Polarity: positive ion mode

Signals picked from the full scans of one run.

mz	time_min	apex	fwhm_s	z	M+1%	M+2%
441.269	15.74	2.5e1	8	-	-	-
544.445	15.74	1.5e1	4	-	-	-
580.533	15.75	8.1e1	14	-	-	-
554.527	15.75	6.7e1	7	-	-	-
932.560	15.75	5.7e1	11	-	-	-
567.533	15.75	3.9e1	4	-	-	-
551.493	15.75	3.7e1	6	-	-	-
508.451	15.75	3.6e1	9	-	-	-
584.571	15.75	3.0e1	3	-	-	-
597.573	15.75	2.9e1	6	-	-	-
569.539	15.75	2.8e1	5	-	-	-
636.600	15.76	6.4e1	7	-	-	-
676.619	15.76	4.4e1	18	-	-	-
485.307	15.76	4.4e1	3	-	-	-
663.621	15.76	2.8e1	5	-	-	-
527.514	15.76	1.8e1	9	-	-	-
582.546	15.77	5.8e1	14	-	-	-
646.570	15.77	5.5e1	3	-	-	-
579.522	15.77	5.2e1	10	-	-	-
413.245	15.77	3.6e1	13	-	-	-
623.585	15.77	3.6e1	6	-	-	-
532.456	15.77	3.1e1	8	-	-	-
558.473	15.77	2.0e1	6	-	-	-
497.454	15.77	1.6e1	9	-	-	-
813.443	15.78	7.7e1	4	1	38	-
406.313	15.78	5.9e1	5	-	-	-
574.491	15.78	5.1e1	14	-	-	-
526.499	15.78	4.8e1	4	-	-	-
577.507	15.78	4.3e1	23	-	-	-
663.602	15.78	3.5e1	5	-	-	-
506.435	15.78	3.0e1	10	-	-	-
100.014	15.78	2.7e1	7	-	-	-
101.013	15.78	1.8e1	9	-	-	-
746.683	15.78	1.5e1	6	-	-	-
112.523	15.79	5.7e1	6	-	-	-
607.382	15.79	5.5e1	3	-	-	-
581.538	15.79	4.9e1	15	-	-	-
600.498	15.79	3.2e1	4	-	-	-
555.537	15.79	3.2e1	5	-	-	-
656.562	15.79	2.8e1	7	-	-	-
675.610	15.79	1.9e1	4	-	-	-
609.416	15.79	1.8e1	3	-	-	-
617.378	15.79	1.7e1	3	-	-	-
564.501	15.80	8.0e1	3	-	-	-
141.983	15.80	5.3e1	3	-	-	-
667.640	15.80	2.2e1	6	-	-	-
352.177	15.80	2.1e1	4	-	-	-
677.630	15.80	1.9e1	4	-	-	-
536.478	15.81	7.6e1	3	1	46	-
594.547	15.81	7.5e1	4	-	-	-
524.484	15.81	6.7e1	4	-	-	-
610.571	15.81	5.7e1	5	-	-	-
658.575	15.81	4.9e1	7	1	51	-
548.484	15.81	4.7e1	4	-	-	-
607.550	15.81	4.5e1	5	-	-	-
688.609	15.81	4.1e1	6	-	-	-
714.620	15.81	2.7e1	10	-	-	-
533.441	15.81	2.1e1	6	-	-	-
138.978	15.81	1.9e1	4	-	-	-
732.681	15.81	1.6e1	4	-	-	-
500.479	15.81	1.6e1	8	-	-	-
498.463	15.82	3.5e1	7	-	-	-
670.579	15.82	3.4e1	10	-	-	-
621.401	15.82	2.1e1	4	-	-	-
554.521	15.83	7.4e1	10	-	-	-
524.475	15.83	5.8e1	7	-	-	-
523.463	15.83	3.2e1	7	-	-	-
587.479	15.83	2.7e1	6	-	-	-
698.597	15.83	2.0e1	7	-	-	-
657.542	15.83	1.9e1	4	-	-	-
675.600	15.84	3.5e1	5	-	-	-
679.631	15.84	2.7e1	6	-	-	-
482.440	15.84	2.3e1	8	-	-	-
471.312	15.84	1.9e1	3	-	-	-
507.439	15.84	1.5e1	3	-	-	-
589.492	15.85	4.0e1	5	-	-	-
690.627	15.85	3.8e1	4	-	-	-
165.989	15.85	2.0e1	7	-	-	-
606.551	15.86	8.0e1	15	-	-	-
550.496	15.86	7.8e1	23	-	-	-
111.523	15.86	5.2e1	16	-	-	-
526.501	15.86	5.2e1	8	-	-	-
485.321	15.86	4.9e1	3	-	-	-
617.526	15.86	3.9e1	7	-	-	-
539.503	15.86	3.7e1	5	-	-	-
546.472	15.86	3.3e1	3	-	-	-
186.975	15.86	3.3e1	6	-	-	-
273.163	15.86	2.7e1	6	-	-	-
229.138	15.86	2.0e1	3	-	-	-
632.563	15.86	6.4e1	12	-	-	-
485.311	15.86	6.2e1	6	-	-	-
496.447	15.86	4.6e1	8	-	-	-
621.563	15.86	4.4e1	24	-	-	-
927.156	15.86	2.6e1	6	1	58	-
611.599	15.86	2.5e1	5	-	-	-
673.582	15.86	2.4e1	5	-	-	-
704.649	15.86	2.3e1	4	-	-	-
100.017	15.86	2.1e1	10	-	-	-
365.097	15.86	1.7e1	4	-	-	-
536.484	15.87	6.7e1	11	-	-	-
631.549	15.87	4.7e1	9	-	-	-
619.558	15.87	4.4e1	13	-	-	-
567.532	15.87	4.3e1	5	-	-	-
658.563	15.87	4.0e1	8	1	64	-
651.610	15.87	3.6e1	14	-	-	-
589.510	15.87	3.6e1	4	-	-	-
938.510	15.87	3.0e1	5	-	-	-
537.477	15.87	2.9e1	4	-	-	-
702.617	15.87	2.7e1	10	-	-	-
511.479	15.87	1.9e1	4	-	-	-
615.361	15.87	1.7e1	4	-	-	-
393.277	15.87	1.6e1	4	-	-	-
516.413	15.87	1.5e1	4	-	-	-
708.682	15.87	1.5e1	4	-	-	-
588.510	15.88	5.5e1	38	-	-	-
619.547	15.88	4.8e1	8	-	-	-
581.543	15.88	4.8e1	3	-	-	-
782.506	15.88	3.4e1	8	-	-	-
112.521	15.88	3.3e1	12	-	-	-
583.556	15.88	3.2e1	5	-	-	-
688.619	15.88	2.7e1	5	-	-	-
605.543	15.89	4.5e1	9	-	-	-
600.512	15.89	4.1e1	13	-	-	-
551.494	15.89	3.9e1	9	-	-	-
680.641	15.89	3.2e1	5	-	-	-
615.523	15.89	2.7e1	6	-	-	-
385.217	15.89	2.3e1	3	-	-	-
380.190	15.90	6.2e1	4	-	-	-
644.566	15.90	4.9e1	18	-	-	-
603.510	15.90	4.3e1	6	-	-	-
512.483	15.90	4.2e1	8	-	-	-
686.600	15.90	3.4e1	5	-	-	-
718.668	15.90	2.2e1	7	-	-	-
710.620	15.90	2.1e1	3	-	-	-
689.610	15.90	2.1e1	3	-	-	-
734.686	15.90	1.5e1	3	-	-	-
562.494	15.91	7.2e1	45	-	-	-
624.595	15.91	5.8e1	3	-	-	-
630.541	15.91	5.2e1	3	-	-	-
595.551	15.91	4.5e1	5	-	-	-
534.464	15.91	4.5e1	9	-	-	-
186.978	15.91	3.0e1	9	-	-	-
663.596	15.91	2.7e1	5	-	-	-
601.495	15.91	2.2e1	4	-	-	-
712.623	15.91	1.9e1	10	-	-	-
726.628	15.91	1.6e1	4	-	-	-
101.513	15.91	1.5e1	3	-	-	-
636.588	15.91	7.1e1	10	1	44	-
622.578	15.91	7.0e1	13	-	-	-
638.601	15.91	5.3e1	8	1	50	-
579.532	15.91	5.1e1	2	-	-	-
482.432	15.91	2.5e1	8	-	-	-
538.497	15.92	7.5e1	12	-	-	-
611.430	15.92	5.1e1	3	-	-	-
666.616	15.92	3.7e1	6	-	-	-
471.292	15.92	2.7e1	4	-	-	-
765.407	15.92	2.7e1	9	-	-	-
142.993	15.92	2.0e1	18	-	-	-
767.384	15.92	2.0e1	8	-	-	-
533.444	15.92	1.7e1	5	-	-	-
554.385	15.92	1.5e1	5	-	-	-
548.483	15.93	5.8e1	5	-	-	-
243.875	15.93	3.6e1	4	-	-	-
575.486	15.93	3.3e1	8	-	-	-
693.632	15.93	1.8e1	3	-	-	-
507.439	15.93	1.8e1	3	-	-	-
678.632	15.94	4.7e1	7	-	-	-
609.569	15.94	4.6e1	9	-	-	-
546.458	15.94	3.3e1	7	-	-	-
702.638	15.94	2.7e1	4	-	-	-
640.520	15.94	2.5e1	3	-	-	-
468.411	15.94	2.4e1	7	-	-	-
484.451	15.94	2.1e1	5	-	-	-
524.484	15.95	5.6e1	6	-	-	-
650.598	15.95	5.4e1	4	-	-	-
565.504	15.95	4.7e1	5	-	-	-
704.643	15.95	3.2e1	8	-	-	-
773.458	15.95	3.1e1	6	-	-	-
527.497	15.95	2.1e1	6	-	-	-
103.963	15.95	2.0e1	7	-	-	-
514.496	15.95	1.7e1	6	-	-	-
588.505	15.96	5.9e1	6	-	-	-
647.566	15.96	3.3e1	4	-	-	-
698.592	15.96	2.1e1	4	-	-	-
682.571	15.96	1.8e1	5	-	-	-
715.143	15.96	1.8e1	7	-	-	-
694.586	15.96	1.7e1	4	-	-	-
564.501	15.97	7.9e1	5	-	-	-
668.567	15.97	2.8e1	4	-	-	-
542.527	15.97	2.7e1	5	-	-	-
544.451	15.97	2.1e1	4	-	-	-
630.537	15.97	4.8e1	3	-	-	-
694.637	15.97	3.1e1	3	-	-	-
613.498	15.97	2.1e1	4	-	-	-
712.644	15.97	1.8e1	3	-	-	-
608.562	15.98	7.8e1	25	-	-	-
617.380	15.99	7.7e1	3	-	-	-
614.511	15.99	5.3e1	7	-	-	-
644.564	15.99	5.1e1	4	-	-	-
649.352	15.99	4.3e1	2	-	-	-
